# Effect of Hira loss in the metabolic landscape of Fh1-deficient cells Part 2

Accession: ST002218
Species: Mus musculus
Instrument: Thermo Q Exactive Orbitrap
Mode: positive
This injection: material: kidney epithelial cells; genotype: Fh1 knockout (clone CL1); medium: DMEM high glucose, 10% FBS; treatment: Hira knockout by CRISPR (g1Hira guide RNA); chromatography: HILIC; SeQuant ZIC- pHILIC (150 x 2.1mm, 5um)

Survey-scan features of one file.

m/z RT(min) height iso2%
346.850 18.07 5.1e5 -
786.733 18.07 4.7e5 -
848.734 18.07 3.8e5 -
578.750 18.07 3.5e5 -
414.820 18.07 3.5e5 -
480.792 18.07 3.2e5 -
436.827 18.07 3.1e5 -
598.785 18.07 3.0e5 -
582.811 18.07 2.8e5 -
684.714 18.07 2.8e5 -
662.733 18.07 2.6e5 -
498.829 18.07 2.4e5 -
810.775 18.07 2.3e5 -
160.893 18.07 2.2e5 -
520.811 18.07 2.0e5 -
458.810 18.07 1.9e5 -
398.872 18.07 1.8e5 -
230.908 18.07 1.7e5 -
640.724 18.07 1.6e5 -
596.787 18.09 1.3e6 -
494.768 18.09 1.2e6 -
680.769 18.09 9.0e5 -
534.786 18.09 8.6e5 -
510.742 18.09 6.9e5 -
702.751 18.09 6.6e5 -
618.768 18.09 6.1e5 -
556.768 18.09 5.6e5 -
240.886 18.09 5.5e5 -
534.760 18.09 5.1e5 -
390.801 18.09 4.6e5 -
658.786 18.09 3.9e5 -
640.750 18.09 3.8e5 -
742.768 18.09 3.6e5 -
474.849 18.09 3.6e5 -
802.707 18.09 3.5e5 -
496.766 18.09 3.3e5 -
430.820 18.09 3.2e5 -
594.724 18.09 3.2e5 -
656.724 18.09 3.1e5 -
430.794 18.09 2.8e5 -
740.705 18.09 2.6e5 -
560.830 18.09 2.6e5 -
864.706 18.09 2.4e5 -
474.784 18.09 2.3e5 -
550.734 18.09 2.3e5 -
678.707 18.09 2.0e5 -
536.785 18.09 1.9e5 -
226.910 18.09 1.9e5 -
286.874 18.09 1.6e5 -
574.805 18.12 1.4e6 -
244.884 18.12 1.4e6 -
284.876 18.12 1.4e6 -
450.804 18.12 1.3e6 -
512.805 18.12 1.3e6 -
472.786 18.12 9.6e5 -
324.830 18.12 9.1e5 -
404.777 18.12 8.4e5 -
444.770 18.12 6.6e5 -
80.954 18.12 6.4e5 -
696.743 18.12 6.3e5 -
718.724 18.12 4.8e5 -
634.742 18.12 4.5e5 -
488.760 18.12 4.5e5 -
780.725 18.12 4.2e5 -
490.823 18.12 3.9e5 -
330.864 18.12 3.8e5 -
228.007 18.12 3.3e5 -
144.920 18.12 3.0e5 -
572.742 18.12 2.9e5 -
576.803 18.12 2.9e5 -
414.846 18.12 2.9e5 -
614.758 18.12 2.7e5 -
446.768 18.12 2.5e5 -
452.801 18.12 2.4e5 -
122.946 18.12 2.3e5 -
818.679 18.12 2.1e5 -
672.698 18.12 2.0e5 -
490.758 18.12 1.9e5 -
698.740 18.12 1.9e5 -
682.767 18.12 1.8e5 -
880.679 18.12 1.6e5 -
636.740 18.12 1.3e5 -
338.806 18.14 1.4e6 -
260.857 18.14 1.3e6 -
218.866 18.14 9.8e5 -
444.796 18.14 9.3e5 -
590.779 18.14 8.6e5 -
612.761 18.14 8.0e5 -
466.778 18.14 7.4e5 -
528.779 18.14 6.9e5 -
550.760 18.14 5.3e5 -
628.734 18.14 5.1e5 -
346.838 18.14 4.5e5 -
712.716 18.14 4.1e5 -
340.804 18.14 3.8e5 -
138.919 18.14 3.6e5 -
300.850 18.14 3.5e5 -
796.699 18.14 3.2e5 -
406.775 18.14 3.0e5 -
526.716 18.14 2.9e5 -
